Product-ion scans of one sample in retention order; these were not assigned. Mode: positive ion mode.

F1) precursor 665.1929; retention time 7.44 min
102.066	37
113.059	5
117.090	9
124.080	50
131.070	7
133.085	100
134.088	6
144.076	16
146.093	34
155.099	31
166.090	17
168.107	16
175.097	5
177.112	63
178.115	4
188.103	13
190.120	12
199.125	28
210.117	10
212.132	5
221.139	30
232.130	10
243.151	14
254.143	9
265.165	15
276.156	5
309.191	8

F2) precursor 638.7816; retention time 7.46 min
102.066	37
117.090	9
124.080	56
131.070	5
133.085	100
134.089	5
144.076	12
146.093	32
155.099	29
166.090	16
168.107	15
175.096	5
177.112	62
188.104	16
190.120	8
199.126	29
210.118	10
212.133	5
221.139	24
232.130	5
243.151	16
254.143	7
265.164	15
309.193	6

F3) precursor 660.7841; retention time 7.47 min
102.066	37
117.089	7
124.080	38
131.070	6
133.085	100
134.088	5
144.076	17
146.093	38
155.099	29
166.090	23
168.107	15
175.096	5
177.112	64
178.115	4
188.104	19
190.120	10
193.111	6
199.125	23
210.116	19
212.134	5
221.139	34
232.130	15
243.151	15
254.143	13
265.165	15
276.155	8
309.190	7

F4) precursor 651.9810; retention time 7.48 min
102.066	42
117.090	7
124.080	42
131.070	7
133.085	100
144.076	14
146.093	30
155.099	28
166.090	17
168.106	20
177.112	58
178.116	7
188.103	15
190.120	12
199.126	20
210.115	10
212.133	6
221.138	31
232.129	7
243.151	17
254.143	8
265.166	12
287.177	6
309.191	10
355.269	5

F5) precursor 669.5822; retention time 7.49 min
102.066	32
113.059	5
117.090	11
124.080	50
131.070	7
133.085	100
134.090	6
144.076	18
146.093	32
155.098	32
166.090	24
168.106	21
175.096	5
177.112	64
188.103	15
190.120	12
199.125	25
210.117	15
212.132	8
221.139	36
232.129	14
235.793	6
243.151	19
254.142	8
265.164	14
276.156	5
309.191	7
355.270	6

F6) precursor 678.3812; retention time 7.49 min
102.066	34
117.090	9
124.080	38
131.070	8
133.085	100
134.089	6
144.076	18
146.093	33
155.098	27
166.091	19
168.106	16
175.096	5
177.112	51
188.104	18
190.120	13
199.126	21
210.117	17
212.135	7
221.138	28
232.129	15
235.793	6
243.152	12
254.143	14
265.143	6
265.166	14
276.157	5
309.191	9
355.270	8

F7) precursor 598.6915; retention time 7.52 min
102.066	53
117.090	8
124.080	66
131.069	7
133.085	100
134.089	6
144.076	14
146.093	38
155.099	36
166.090	17
168.107	18
177.112	67
188.103	13
190.120	13
199.125	26
210.116	7
212.133	4
221.138	32
232.130	7
243.151	14
254.142	5
265.165	13
287.176	4
309.189	6

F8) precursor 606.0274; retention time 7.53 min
102.066	50
111.072	5
117.090	8
124.080	62
131.070	7
133.085	100
134.088	6
144.076	15
146.093	41
155.099	32
166.090	13
168.107	23
177.112	66
178.116	5
188.104	12
190.120	11
199.125	23
210.116	7
212.133	5
221.138	32
232.129	8
243.151	15
254.143	4
265.164	15
276.155	4
309.191	6

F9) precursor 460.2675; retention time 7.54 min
102.067	5
124.080	4
126.102	3
133.085	8
146.094	3
147.080	4
148.110	3
155.097	3
157.064	6
159.094	3
168.107	2
177.111	4
183.082	4
188.072	4
195.150	4
333.169	3
348.713	19
349.216	4
349.718	3
350.238	8
350.740	2
367.230	8
367.729	3
422.263	3
443.278	26
443.779	13
444.283	5
460.271	100

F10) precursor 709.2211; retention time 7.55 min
102.066	35
117.090	12
124.080	38
131.070	6
133.085	100
134.089	7
144.076	23
146.093	34
155.099	35
166.090	26
168.107	17
175.097	6
177.112	74
188.103	18
190.119	13
199.125	21
210.117	16
212.133	7
221.138	37
232.128	12
235.793	6
243.150	19
251.048	7
254.143	9
265.164	12
276.156	8
287.178	6
309.189	8

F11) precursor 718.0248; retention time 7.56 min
102.066	42
117.090	18
124.080	49
131.070	8
133.085	100
144.076	26
146.093	38
155.098	35
166.090	39
168.107	20
175.096	8
177.113	62
188.103	29
190.121	22
199.125	18
210.117	20
221.118	6
221.139	30
232.130	20
243.152	13
251.049	14
254.143	17
265.165	17
276.155	8
299.165	18
309.186	7
323.846	7
716.406	7

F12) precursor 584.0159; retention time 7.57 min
102.066	65
111.072	5
117.090	8
124.080	62
131.070	8
133.085	100
134.088	6
144.076	17
146.093	47
155.098	38
166.091	16
168.107	23
177.112	66
178.115	4
188.102	13
190.120	13
199.126	19
210.115	8
221.138	33
232.130	7
235.794	4
243.150	11
254.142	7
265.164	18
279.842	6
299.164	40
300.168	5
309.187	5

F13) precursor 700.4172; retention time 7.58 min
102.066	31
113.059	5
117.090	17
124.079	44
131.070	5
133.085	100
144.076	17
146.093	34
155.098	26
166.090	21
168.107	18
177.113	63
188.103	21
190.121	11
199.125	24
210.116	14
212.133	10
221.118	7
221.138	27
232.130	15
243.151	11
254.142	9
265.165	13
276.156	8
279.818	5
301.842	5
309.190	6
353.216	6

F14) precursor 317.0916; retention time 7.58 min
100.950	5
140.969	5
141.978	6
202.020	10
217.043	66
218.982	7
234.004	100
235.006	6
243.058	7
260.006	8
275.031	32

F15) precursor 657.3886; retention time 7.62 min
102.066	48
117.090	9
124.080	54
131.070	7
133.085	100
134.089	7
144.076	19
146.093	37
155.098	32
166.090	21
168.107	31
175.096	6
177.112	76
178.115	5
188.103	17
190.120	18
199.125	28
207.785	4
210.116	11
212.133	8
221.138	38
232.130	12
243.151	16
254.143	7
265.165	17
276.155	5
287.175	5
309.190	8

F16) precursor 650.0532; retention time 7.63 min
102.066	48
117.090	11
124.080	54
131.069	5
133.085	100
134.089	6
144.076	16
146.093	40
155.098	31
166.090	22
168.107	22
175.097	7
177.112	65
188.103	16
190.120	12
193.112	5
199.125	22
210.116	12
212.134	7
221.138	34
232.130	12
235.793	4
243.151	14
254.141	12
265.165	12
276.154	4
309.190	6

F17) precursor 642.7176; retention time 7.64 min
102.066	44
117.090	11
124.080	51
131.070	7
133.085	100
134.088	7
144.076	20
146.093	46
155.098	26
166.090	18
168.107	23
177.112	76
178.113	5
188.103	15
190.120	10
199.125	21
210.116	8
212.133	9
221.138	26
232.130	9
243.151	11
254.142	6
265.164	15
276.155	7
309.189	5
639.607	5

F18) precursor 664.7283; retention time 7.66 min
102.066	51
117.090	14
124.080	63
131.069	9
133.085	100
134.088	9
144.076	22
146.093	42
155.098	31
166.090	17
168.107	24
175.098	5
177.112	73
188.103	18
190.120	17
199.125	23
210.116	13
212.133	7
221.118	5
221.139	36
232.129	14
234.147	5
243.151	13
254.143	9
265.164	17
276.154	7
309.190	7
351.084	7

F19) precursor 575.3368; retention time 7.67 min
102.066	80
111.072	5
117.090	6
124.080	61
131.069	5
133.085	100
134.089	7
144.076	16
146.093	28
155.099	17
166.090	10
168.107	11
177.112	34
188.104	6
190.120	5
199.125	5
210.117	5
221.139	7

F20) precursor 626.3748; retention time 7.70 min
102.066	51
117.090	14
124.080	58
131.069	7
133.085	100
134.089	5
144.076	17
146.093	40
155.098	36
166.090	18
168.107	18
175.096	6
177.112	67
188.103	13
190.120	12
199.125	24
210.116	9
212.133	6
221.138	31
232.129	9
243.151	12
254.143	6
265.165	12
309.190	6

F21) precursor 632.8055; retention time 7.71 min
102.066	48
117.090	15
124.080	62
131.070	8
133.085	100
134.089	5
144.076	18
146.093	44
155.098	31
166.091	18
168.107	22
175.096	5
177.112	63
188.103	13
190.120	11
199.125	26
210.116	10
212.133	6
221.139	30
232.130	7
243.152	14
254.143	8
265.164	14
276.156	5
309.190	7

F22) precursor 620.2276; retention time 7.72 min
102.066	82
111.072	7
113.058	5
115.075	5
117.091	11
124.080	73
131.070	4
133.085	100
134.088	7
144.076	21
146.093	34
155.098	17
166.090	15
168.107	12
177.112	45
188.103	9
190.119	4
199.124	5
210.116	7
221.138	8
232.130	5

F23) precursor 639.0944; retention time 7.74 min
102.066	69
111.072	6
113.058	6
117.090	11
124.080	72
131.070	7
133.085	100
134.090	4
144.076	21
146.093	29
155.099	19
166.090	15
168.107	12
175.097	4
177.112	41
188.103	13
190.120	8
199.126	4
210.116	6
221.139	12

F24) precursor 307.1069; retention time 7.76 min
105.069	10
112.021	22
116.015	100
117.018	4
117.056	5
117.068	4
118.011	6
118.064	5
119.084	10
128.061	7
129.069	9
130.064	12
131.072	18
144.011	22
144.080	6
146.095	9
161.042	7
162.022	19
170.097	6
171.104	6
176.053	6
204.085	15
307.111	9

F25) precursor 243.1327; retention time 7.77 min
97.027	41
99.043	7
105.070	10
111.043	10
113.059	18
115.054	46
116.058	9
117.069	100
118.073	9
120.079	11
128.061	9
129.069	14
141.068	8
152.061	18
153.068	18
154.073	9
155.083	8
157.065	8
165.069	8
167.084	7
181.063	7
193.088	7
194.096	9
222.090	7
225.078	10
239.094	10
240.101	76
241.104	17

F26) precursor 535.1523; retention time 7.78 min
102.066	100
111.071	6
117.090	10
124.080	98
131.070	10
133.085	98
134.027	24
134.089	5
144.077	17
146.093	33
155.098	16
166.089	15
168.106	6
175.098	5
177.112	33
188.104	5
220.096	5
221.140	8
233.104	6
267.100	5
283.120	37
284.125	4
306.148	5
324.159	47
325.161	8
356.132	22
358.146	6
402.139	15

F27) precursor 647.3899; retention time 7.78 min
102.066	63
111.072	7
113.060	4
117.090	7
124.080	61
131.071	6
133.085	100
134.088	5
144.077	15
146.093	31
155.098	14
166.090	21
168.107	10
175.096	5
177.112	36
188.103	11
190.121	6
199.125	5
210.117	8
221.139	9
232.130	6
254.141	5

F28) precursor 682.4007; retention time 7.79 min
102.066	55
113.058	6
117.090	15
124.080	49
131.069	7
133.085	100
134.088	4
144.076	26
146.093	30
155.099	18
166.090	20
168.107	10
177.112	37
178.116	4
188.103	13
193.112	5
199.125	7
210.117	9
221.138	12
232.130	6
254.143	6
307.110	5

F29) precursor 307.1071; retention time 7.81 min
105.068	8
112.020	19
116.015	100
117.018	4
118.011	4
118.064	5
119.084	9
128.061	6
129.069	7
130.065	10
131.072	14
144.011	21
144.080	4
146.095	11
161.042	8
162.022	22
170.096	6
171.104	5
176.053	6
204.084	19
307.111	10

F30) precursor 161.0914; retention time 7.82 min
102.046	4
103.052	8
105.031	4
105.069	15
113.964	6
115.053	100
116.060	29
117.069	91
118.070	8
119.085	10
127.054	12
128.061	59
129.066	11
131.049	5
133.095	4
141.068	15
143.080	7
144.056	16
144.079	11
145.061	6
155.061	6
158.025	4
159.082	5

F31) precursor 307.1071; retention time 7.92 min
105.068	8
112.020	18
116.015	100
117.018	6
117.056	4
118.011	5
118.064	6
119.085	9
128.061	6
129.069	9
130.065	13
131.072	15
144.011	19
144.080	5
146.096	11
156.081	4
161.042	8
162.022	21
170.097	5
171.104	5
176.053	6
204.084	14

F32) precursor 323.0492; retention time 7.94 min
98.984	8
106.067	7
108.043	5
112.112	4
118.065	26
121.085	5
125.028	5
134.977	4
135.091	100
136.095	9
137.923	6
152.945	13
163.086	5
164.985	4
185.165	11
189.138	15
199.179	4
203.153	6
213.160	7
248.180	7

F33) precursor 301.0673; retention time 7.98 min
106.064	11
118.064	19
135.091	55
136.014	5
136.094	5
184.051	4
185.164	6
200.048	5
212.047	8
228.041	13
229.048	5
240.041	7
248.176	5
256.037	13
257.043	9
258.051	14
268.037	16
269.042	5
285.040	7
286.047	100
287.051	13
301.071	44

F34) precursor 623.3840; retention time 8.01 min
102.066	76
111.071	4
117.090	11
124.080	61
131.069	6
133.085	100
134.088	7
144.076	16
146.093	26
155.098	16
166.090	12
168.107	10
175.096	5
177.112	33
178.116	4
188.104	8
190.120	4
193.112	4
199.125	6
210.116	6
221.138	8
623.387	12

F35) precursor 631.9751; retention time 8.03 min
99.079	5
102.066	83
111.072	5
113.058	5
115.074	5
117.090	14
124.080	65
131.069	7
133.085	100
134.089	6
144.076	22
146.093	37
155.099	19
166.090	13
168.107	15
177.113	37
178.115	5
188.103	11
190.120	8
210.116	7
221.138	9
232.129	4

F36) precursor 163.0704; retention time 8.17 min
103.064	25
104.906	27
104.996	29
106.072	34
107.049	24
107.060	24
107.077	24
107.980	20
108.950	27
114.091	22
115.053	100
116.062	33
116.906	65
117.068	25
117.081	28
120.059	38
124.021	38
127.053	35
130.063	35
132.081	30
134.034	20
135.053	34
135.080	57
144.080	35
147.044	25
148.052	28
148.077	30
152.061	82

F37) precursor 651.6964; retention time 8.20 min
99.078	4
102.066	45
117.091	17
124.080	60
131.070	8
133.085	100
144.077	12
146.093	43
155.098	25
166.090	10
168.107	27
175.097	4
177.112	57
178.117	4
188.103	8
190.120	15
199.125	21
210.117	5
212.132	9
221.139	27
232.129	6
234.145	4
243.152	14
265.164	18
309.190	8

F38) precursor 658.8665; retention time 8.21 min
99.079	6
102.066	43
115.074	4
117.090	18
124.080	68
131.069	6
133.085	100
134.088	6
144.075	13
146.093	41
155.098	32
159.102	4
166.090	13
168.107	28
175.097	7
177.112	59
178.114	5
188.103	11
190.120	12
199.125	26
210.117	9
212.133	10
221.138	30
232.129	10
243.151	14
254.143	5
265.165	16
309.191	6

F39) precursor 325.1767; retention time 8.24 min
98.982	5
103.053	4
117.069	23
118.072	4
120.080	72
121.086	5
128.060	5
129.069	6
152.947	11
155.085	5
159.080	3
166.086	19
198.221	22
199.223	3
244.227	4
261.186	3
265.181	4
287.052	4
310.156	6
325.182	100

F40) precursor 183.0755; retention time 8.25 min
97.968	5
102.045	5
105.042	8
115.053	78
116.056	13
127.054	31
128.062	71
129.068	49
130.073	7
139.054	18
140.061	8
141.068	12
145.065	4
151.052	5
152.062	39
153.069	100
154.076	32
155.060	39
155.085	89
156.089	8
157.064	4
163.053	5
164.062	11
165.070	84
166.074	14
168.058	11
179.061	4
181.066	11

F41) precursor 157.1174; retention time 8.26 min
95.048	8
97.991	6
98.999	4
101.039	5
102.045	7
115.053	93
117.058	11
118.064	7
119.000	4
126.046	16
127.053	46
128.061	100
129.044	6
129.067	50
130.071	4
139.054	9
141.071	7
142.076	6
143.072	11
144.085	8
145.065	7
151.054	6
152.062	37
153.069	94
154.076	25
155.060	75
155.084	55

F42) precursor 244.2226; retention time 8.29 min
95.085	13
98.060	10
103.052	15
105.068	17
107.048	40
115.052	10
117.069	23
120.080	13
129.068	10
134.034	9
135.044	21
135.079	10
141.069	11
152.060	20
154.074	15
163.074	17
165.070	32
166.076	17
167.086	13
177.069	15
194.073	10
195.081	19
197.063	11
198.221	100
199.225	9
211.074	29
212.082	43
213.089	17

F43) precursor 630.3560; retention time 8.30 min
99.079	6
102.066	48
117.090	15
124.080	68
131.070	8
133.085	100
134.089	5
144.077	15
146.093	44
155.099	34
166.090	18
168.107	29
175.095	5
177.112	65
178.115	5
188.103	12
190.120	12
199.125	26
210.116	9
212.135	5
221.139	30
232.129	7
243.151	15
254.142	7
265.164	16
276.156	7
309.190	7
325.181	10

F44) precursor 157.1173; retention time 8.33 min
102.045	11
103.051	6
105.043	8
115.053	78
116.058	5
117.067	8
126.046	14
127.053	48
128.061	100
129.069	51
130.073	8
141.068	8
151.054	6
152.061	37
153.069	86
154.076	32
155.059	41
155.085	64

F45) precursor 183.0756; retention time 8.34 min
105.044	6
115.053	100
116.057	12
127.054	31
128.061	78
129.068	55
130.071	4
139.054	10
140.061	8
141.069	15
151.054	6
152.062	43
153.069	88
154.076	43
155.059	36
155.085	92
156.088	14
164.063	13
165.070	90
166.074	14
168.057	7
181.065	16

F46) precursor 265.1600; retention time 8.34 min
101.021	14
104.018	13
105.032	85
115.052	26
116.057	17
117.069	22
118.073	27
120.086	13
121.010	16
123.007	14
129.068	65
134.018	13
141.069	19
154.078	15
155.060	15
155.085	37
156.086	16
165.070	76
166.073	100
167.081	35
168.957	13
185.036	13
186.034	14
197.040	13
198.045	63
199.037	64
199.058	28
201.051	23

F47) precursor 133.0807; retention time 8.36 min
102.045	23
103.052	31
105.067	6
106.046	7
115.051	10
115.070	14
116.059	4
119.032	4
120.062	5
120.080	10
127.052	40
128.061	100
128.090	5
129.047	9
129.067	52
130.072	4
131.118	7

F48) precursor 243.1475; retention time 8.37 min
103.052	54
105.068	69
107.049	33
107.084	27
115.053	31
120.079	46
128.061	46
129.069	52
135.044	30
141.070	54
142.075	28
143.085	24
152.060	33
153.069	26
154.072	65
155.085	67
163.076	41
165.070	59
166.077	44
167.087	44
181.064	26
181.103	27
183.079	35
195.048	37
195.078	31
197.061	24
212.084	100
240.102	64

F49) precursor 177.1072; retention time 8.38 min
95.049	10
98.056	12
99.986	10
100.998	11
102.045	11
103.052	12
107.047	20
115.052	100
115.086	11
117.069	28
118.041	9
119.066	10
120.077	12
123.042	25
127.053	43
128.061	56
129.067	15
134.042	10
138.124	9
141.069	15
148.113	11
152.062	28
153.071	25
154.077	37
155.059	52
155.084	24
164.962	10
165.069	35

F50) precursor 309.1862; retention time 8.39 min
105.032	6
106.063	4
111.042	6
114.056	4
115.054	6
116.014	12
118.064	6
123.044	6
143.085	5
144.010	7
145.064	4
155.043	4
155.085	17
162.022	10
163.077	6
179.070	5
183.079	5
206.098	6
207.116	5
210.091	8
228.098	9
251.107	9
252.102	4
255.125	5
270.149	100
271.152	15
294.151	9

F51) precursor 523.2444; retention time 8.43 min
102.066	52
105.032	31
111.071	7
117.090	7
124.079	35
133.085	58
146.093	16
155.098	14
165.091	8
166.089	6
177.112	15
199.076	19
241.122	100
242.128	15
252.116	6
253.122	6
281.117	55
282.122	6
329.151	10
357.146	7
358.154	7
371.161	7
403.194	7
417.204	7
432.190	9
463.188	9
505.237	14
523.248	12

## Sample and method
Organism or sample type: Photorhabdus or Xenorhabdus
Acquired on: impact
Study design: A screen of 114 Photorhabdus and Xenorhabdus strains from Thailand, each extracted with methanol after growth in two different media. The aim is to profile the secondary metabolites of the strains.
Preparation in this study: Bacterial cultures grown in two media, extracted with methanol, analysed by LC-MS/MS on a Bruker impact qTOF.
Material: bacterial culture extract
Method: Bruker impact qTOF LC-MS/MS
Extract: methanol
Study: PhotoXeno Thai screen
Tags: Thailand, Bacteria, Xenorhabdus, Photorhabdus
